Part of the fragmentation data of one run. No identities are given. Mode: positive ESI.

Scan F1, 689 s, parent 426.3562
strong (>30%): 247.300 265.308 283.254 297.258 367.319
medium (5-30%): 135.113 149.137 157.065 163.116 167.161 177.147 181.115 191.201 195.250 209.199 213.202 227.190 241.163 255.200 269.208 311.286 325.328

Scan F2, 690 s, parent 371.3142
strong (>30%): 129.061 147.056 241.197 259.220
medium (5-30%): 111.086 310.957 339.136
weak (<5%): 325.253 353.309

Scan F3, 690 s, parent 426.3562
strong (>30%): 269.292 283.306 297.282 367.370
medium (5-30%): 135.171 153.162 157.091 163.198 167.152 177.211 181.209 191.206 209.197 227.155 241.212 255.250 311.310 325.368 408.404
weak (<5%): 144.168 213.147 313.382

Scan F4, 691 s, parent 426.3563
strong (>30%): 247.303 265.310 269.261 283.271 297.281 367.344
medium (5-30%): 135.156 149.148 153.135 157.070 163.147 167.167 177.182 181.186 191.178 195.186 227.156 241.177 255.213 311.311 325.344 358.444

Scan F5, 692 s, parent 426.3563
strong (>30%): 247.297 265.287 283.279 297.294 367.341
medium (5-30%): 135.147 139.128 149.139 157.058 163.158 167.186 177.161 181.163 195.129 213.190 227.179 241.212 255.228 269.246 311.294 313.365 325.357

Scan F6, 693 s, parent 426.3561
strong (>30%): 269.274 283.291 297.339 311.323 367.386
medium (5-30%): 139.170 149.195 157.100 167.218 177.186 181.159 191.211 195.168 209.239 227.207 241.201 255.246 313.346 325.384
weak (<5%): 153.128 213.187 408.396

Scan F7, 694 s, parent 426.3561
strong (>30%): 265.333 269.204 283.289 297.299 367.320
medium (5-30%): 135.145 149.125 157.063 163.169 167.168 177.188 181.141 191.176 195.160 209.227 227.138 241.193 255.208 311.300 313.386 325.340 408.388

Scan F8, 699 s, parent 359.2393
strong (>30%): 299.105 327.377 341.358
medium (5-30%): 185.194 189.164 285.201 297.147 303.344 312.358 313.246 315.211 316.211 331.318 342.406 345.366
weak (<5%): 236.980 243.283 247.126 257.233 261.085 277.323 330.388

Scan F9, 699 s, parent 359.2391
strong (>30%): 185.155 299.149 327.182 340.411 341.329
medium (5-30%): 176.194 209.052 243.127 247.082 257.194 259.123 285.043 301.056 303.234 313.234 315.319 317.373 329.173
weak (<5%): 245.179 297.312 330.163 344.338

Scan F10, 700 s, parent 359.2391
strong (>30%): 299.068 327.308 341.345
medium (5-30%): 185.148 241.175 285.117 301.136 303.287 313.185 315.214 342.322
weak (<5%): 229.212 247.193 291.202 309.353 331.324 343.243

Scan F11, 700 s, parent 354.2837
strong (>30%): 103.082 175.081
medium (5-30%): 337.131

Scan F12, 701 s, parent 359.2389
strong (>30%): 299.060 327.310 341.343
medium (5-30%): 185.114 269.239 285.183 301.153 303.336 313.304 315.299 316.378 317.232 323.306 329.252 342.360
weak (<5%): 233.261 237.131 297.213

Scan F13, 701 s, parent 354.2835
strong (>30%): 103.135 175.102
medium (5-30%): 337.329

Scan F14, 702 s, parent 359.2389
strong (>30%): 299.067 327.236 341.288
medium (5-30%): 185.176 285.171 301.124 303.341 313.315 323.123 331.331 342.353
weak (<5%): 247.043 314.316

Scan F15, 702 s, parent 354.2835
strong (>30%): 103.081 175.090
medium (5-30%): 337.293

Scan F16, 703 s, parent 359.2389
strong (>30%): 299.112 327.244 341.319
medium (5-30%): 185.076 285.237 303.183 309.235 313.298 314.964 316.237 331.320 340.418
weak (<5%): 243.144 247.054 295.341 328.277 330.324

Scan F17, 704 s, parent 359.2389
strong (>30%): 299.058 341.280
medium (5-30%): 185.100 303.364 313.319 315.306 327.226
weak (<5%): 285.145 323.307

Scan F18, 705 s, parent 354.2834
strong (>30%): 103.111 175.111
medium (5-30%): 337.338

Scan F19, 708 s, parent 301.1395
strong (>30%): 245.129 269.067 283.332
medium (5-30%): 171.105 189.142 199.213 227.195 231.148 241.200 242.091 243.202 255.278 256.226 257.181 258.326 265.307 271.182 272.228 273.275 282.319 285.290 287.120

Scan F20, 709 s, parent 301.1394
strong (>30%): 245.127 269.098 283.262
medium (5-30%): 161.165 170.967 189.019 215.125 217.218 227.152 239.163 241.217 255.110 256.241 257.197 265.278 270.234 271.149 272.196 273.194 274.058 285.129 286.291

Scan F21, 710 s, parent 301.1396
strong (>30%): 245.091 269.131
medium (5-30%): 171.073 217.209 256.314 257.209 258.281 265.255 270.076 271.108 272.286 273.284 285.237
weak (<5%): 104.056 161.165 189.111 211.161 227.281 287.289

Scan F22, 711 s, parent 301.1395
strong (>30%): 245.147 269.073 283.286
medium (5-30%): 161.091 163.132 171.081 173.206 215.201 217.232 229.182 243.252 255.305 256.229 257.242 270.247 271.342 272.278 273.236
weak (<5%): 189.126 201.170 283.926 284.978

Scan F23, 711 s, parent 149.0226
strong (>30%): 117.041 121.054
medium (5-30%): 81.077 105.142 107.143 119.004 131.121
weak (<5%): 133.089 135.156

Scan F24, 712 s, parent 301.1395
strong (>30%): 245.111 269.163 283.261
medium (5-30%): 161.088 171.103 173.182 187.181 189.099 217.123 225.168 227.211 240.274 241.286 243.241 255.233 256.279 257.240 271.321 272.320 273.335
weak (<5%): 213.107 284.241

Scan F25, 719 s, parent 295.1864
strong (>30%): 183.043 232.884 277.271
medium (5-30%): 223.002 237.142 238.209 251.073 259.306 263.267 264.228 265.078 279.314 280.263
weak (<5%): 149.144 245.200 249.234 252.194 253.207 267.241

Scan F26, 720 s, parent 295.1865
strong (>30%): 183.048 232.913 277.322
medium (5-30%): 223.190 235.065 238.292 251.243 263.236 264.250 265.198 267.303
weak (<5%): 231.275 237.237 259.301 262.291

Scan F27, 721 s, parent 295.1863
strong (>30%): 183.072 232.882 277.281
medium (5-30%): 233.914 251.192 253.249 258.947 263.295 265.137 267.295
weak (<5%): 169.105 219.016 252.167 286.733

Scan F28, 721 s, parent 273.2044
strong (>30%): 143.090 161.114
medium (5-30%): 129.094 241.230

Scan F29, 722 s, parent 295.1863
strong (>30%): 183.075 232.921 277.289
medium (5-30%): 223.145 234.035 238.225 258.717 265.102 276.345 280.337
weak (<5%): 249.252 251.022

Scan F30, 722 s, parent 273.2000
strong (>30%): 143.081 161.096
medium (5-30%): 129.169 241.214

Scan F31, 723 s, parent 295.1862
strong (>30%): 183.072 232.863 277.310
medium (5-30%): 223.168 237.180 250.313 251.227 263.245 265.233 280.228
weak (<5%): 165.192 219.098

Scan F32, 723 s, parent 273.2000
strong (>30%): 143.079 161.053
medium (5-30%): 129.055

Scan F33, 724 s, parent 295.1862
strong (>30%): 183.060 232.905
medium (5-30%): 223.134 234.104 249.128 251.085 252.185 253.231 265.246 266.291 267.250
weak (<5%): 217.087 218.885 235.171 280.298

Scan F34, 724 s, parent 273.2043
strong (>30%): 143.121 161.091
medium (5-30%): 129.159 241.279

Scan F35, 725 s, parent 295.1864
strong (>30%): 183.071 232.870 277.269
medium (5-30%): 218.781 233.942 251.063 263.118 265.077 266.149
weak (<5%): 235.269 239.254 241.258 249.276 264.159 280.352 281.310

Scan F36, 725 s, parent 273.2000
strong (>30%): 143.090 161.075
medium (5-30%): 129.060 241.125
weak (<5%): 228.229

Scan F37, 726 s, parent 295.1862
strong (>30%): 183.060 232.929
medium (5-30%): 249.951 251.133 263.259 264.268 265.211
weak (<5%): 233.982

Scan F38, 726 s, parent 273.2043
strong (>30%): 143.066 161.105
medium (5-30%): 111.118 129.152 241.271

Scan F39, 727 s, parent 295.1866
strong (>30%): 183.044 232.862
medium (5-30%): 238.158 251.140 252.232 264.307 265.137 266.229 267.294
weak (<5%): 233.932 279.331 280.283

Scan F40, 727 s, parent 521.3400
strong (>30%): 502.654 503.580

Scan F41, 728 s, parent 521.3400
strong (>30%): 502.652 503.494

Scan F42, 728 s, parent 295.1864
strong (>30%): 183.009 232.875 277.258
medium (5-30%): 223.145 233.973 250.273 251.110 252.174 263.184 264.049 265.033
weak (<5%): 249.282 259.001 267.255

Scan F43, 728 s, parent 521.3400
strong (>30%): 502.668 503.412

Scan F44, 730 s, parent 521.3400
strong (>30%): 502.669 503.424

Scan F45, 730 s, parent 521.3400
strong (>30%): 502.603 503.499

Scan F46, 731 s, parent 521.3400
strong (>30%): 502.680 503.424

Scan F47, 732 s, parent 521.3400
strong (>30%): 502.670 503.546

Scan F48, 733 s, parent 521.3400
strong (>30%): 502.654 503.464

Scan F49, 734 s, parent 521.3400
strong (>30%): 502.687
medium (5-30%): 503.421

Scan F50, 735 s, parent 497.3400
strong (>30%): 478.666 479.463

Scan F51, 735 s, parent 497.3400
strong (>30%): 479.331
medium (5-30%): 185.064

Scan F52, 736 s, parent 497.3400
strong (>30%): 184.078 478.369 479.322
medium (5-30%): 185.019

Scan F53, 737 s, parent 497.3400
strong (>30%): 184.120 479.414
medium (5-30%): 185.121

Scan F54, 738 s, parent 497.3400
strong (>30%): 184.113 479.356
medium (5-30%): 185.080 479.981

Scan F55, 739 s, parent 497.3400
strong (>30%): 478.663 479.395

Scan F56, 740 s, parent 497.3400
strong (>30%): 184.063 478.427 479.364
medium (5-30%): 185.050
weak (<5%): 479.978

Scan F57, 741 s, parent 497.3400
strong (>30%): 184.108 478.424 479.375
weak (<5%): 185.096

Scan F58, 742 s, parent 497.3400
strong (>30%): 478.584
medium (5-30%): 184.078 479.370

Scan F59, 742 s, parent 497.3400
strong (>30%): 184.096 478.402 479.355
weak (<5%): 185.080

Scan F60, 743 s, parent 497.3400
strong (>30%): 184.088 479.384
medium (5-30%): 185.089

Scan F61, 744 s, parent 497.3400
strong (>30%): 184.100 479.383
medium (5-30%): 185.098

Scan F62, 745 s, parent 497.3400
strong (>30%): 184.065 478.424 479.391
medium (5-30%): 185.059

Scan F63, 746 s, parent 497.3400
strong (>30%): 478.496 479.305
medium (5-30%): 184.049

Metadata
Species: Homo sapiens
MS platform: LTQ Orbitrap Velos (Thermo Scientific)
Study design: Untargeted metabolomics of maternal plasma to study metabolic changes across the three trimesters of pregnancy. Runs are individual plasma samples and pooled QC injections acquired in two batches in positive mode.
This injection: material: maternal plasma
Dataset: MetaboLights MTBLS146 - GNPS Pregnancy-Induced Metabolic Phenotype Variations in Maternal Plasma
